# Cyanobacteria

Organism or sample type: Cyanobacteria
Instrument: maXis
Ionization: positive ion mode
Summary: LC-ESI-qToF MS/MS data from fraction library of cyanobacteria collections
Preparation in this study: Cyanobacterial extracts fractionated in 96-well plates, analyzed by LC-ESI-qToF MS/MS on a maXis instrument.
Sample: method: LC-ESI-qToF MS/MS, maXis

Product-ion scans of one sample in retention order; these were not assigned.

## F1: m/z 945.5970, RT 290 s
211.159:33 229.178:24 230.187:12 241.194:12 251.203:15 261.230:14 279.250:58 280.257:14 291.258:49 297.270:30 307.294:14 309.275:35 325.314:24 331.306:99 332.307:13 337.321:18 349.326:100 350.330:23 353.314:14 355.345:37 367.343:18 491.488:12 617.647:13 635.664:53 636.675:17 641.686:19 659.678:32 665.694:13

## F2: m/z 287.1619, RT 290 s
105.117:12 107.137:8 109.114:10 109.151:17 114.112:10 119.138:8 121.153:9 124.028:9 135.179:18 137.157:14 139.174:9 140.181:9 155.176:100 156.178:24 168.184:9 171.153:10 173.196:24 174.203:8 195.224:9 208.211:9 213.223:10 233.193:11 233.296:14 239.232:10 239.303:8 243.252:9 251.312:28 275.247:10

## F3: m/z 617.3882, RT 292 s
149.160:4 206.220:5 207.192:14 246.270:10 287.290:10 288.295:2 309.342:41 310.346:10 315.333:9 316.338:5 331.336:3 333.353:100 334.357:14

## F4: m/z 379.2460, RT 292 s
166.174:2 173.219:3 179.185:3 193.205:6 194.213:6 209.209:6 223.230:15 223.259:3 224.236:3 236.279:3 237.252:5 267.235:3 279.288:3 291.321:11 292.332:100 293.337:22 294.339:5 309.341:6 310.345:2 323.280:3 324.335:6 325.342:2 332.337:3 333.352:14 334.352:4 361.396:6 377.359:2 377.398:17

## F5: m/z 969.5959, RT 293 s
211.159:9 229.181:14 251.211:17 269.228:9 279.251:23 291.256:30 292.259:8 297.270:14 309.276:15 331.306:79 332.310:13 333.319:9 337.325:12 347.306:7 349.325:100 350.329:17 355.343:19 367.344:28 371.324:8 383.339:8 571.589:7 583.587:7 623.638:8 641.660:9 659.680:27 663.678:11 665.694:12 687.689:12

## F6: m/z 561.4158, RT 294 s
119.144:14 121.156:13 135.177:12 137.158:14 147.181:14 155.177:17 159.190:13 163.183:18 171.186:12 217.257:13 221.249:12 233.290:19 235.275:14 251.276:12 251.314:50 252.318:14 257.302:14 269.333:20 275.325:100 276.327:28 277.337:14 291.323:84 292.331:13 293.343:13 371.457:17 543.648:32 544.651:14 545.656:12

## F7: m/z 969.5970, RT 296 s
211.109:11 223.113:8 229.128:10 241.127:10 251.150:12 269.166:12 287.182:6 291.192:29 309.206:13 331.232:93 332.233:19 333.249:6 337.249:9 349.247:100 350.251:19 355.264:17 367.260:49 368.265:9 503.379:10 543.418:17 544.423:7 583.459:7 623.498:9 624.504:6 641.516:17 659.528:9 663.535:7 665.548:19

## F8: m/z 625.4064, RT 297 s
207.143:6 229.128:2 247.186:3 263.184:3 287.228:3 291.257:2 313.243:7 315.264:100 316.266:26 317.270:4 333.279:15 334.282:2 349.243:2 607.535:2

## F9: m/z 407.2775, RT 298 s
107.115:26 113.123:27 123.147:28 133.128:27 135.146:28 160.152:27 163.147:39 191.183:33 193.128:27 195.187:46 205.163:25 214.215:29 229.127:36 239.092:31 242.137:27 257.270:40 275.267:56 277.282:100 307.310:27 331.227:37 333.279:83 341.330:33 349.235:27 372.322:37 372.376:27 389.352:32 389.389:31 391.328:33

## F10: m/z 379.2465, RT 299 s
146.171:5 147.184:5 191.189:7 193.204:6 194.209:7 195.188:5 217.256:7 223.230:11 235.233:11 237.252:10 245.259:8 275.321:6 291.280:7 291.321:9 292.330:11 293.295:9 303.326:8 304.336:6 305.347:8 306.364:5 332.342:8 333.351:100 334.356:8 350.364:6 361.396:32 362.401:16 363.406:7 377.396:12

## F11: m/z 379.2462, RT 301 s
149.130:7 191.146:13 194.172:10 219.187:7 223.179:35 235.184:13 236.193:7 249.235:7 275.222:11 275.262:10 281.246:7 289.218:8 289.248:10 292.269:17 293.171:8 293.233:9 293.265:11 300.127:8 305.273:9 321.273:7 333.278:100 334.283:17 350.273:7 359.304:13 361.314:46 362.321:14 363.323:10 377.313:27

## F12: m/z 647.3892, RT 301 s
133.092:7 195.144:4 206.173:15 207.145:27 207.176:4 208.147:11 221.164:3 235.183:3 236.189:3 247.186:29 248.189:17 287.227:12 288.230:5 315.263:23 316.266:20 317.271:6 333.278:100 334.282:89 335.286:14 336.291:5 337.250:19 337.311:4 339.271:5 341.288:8 355.266:4 357.284:3 379.330:3 644.601:4
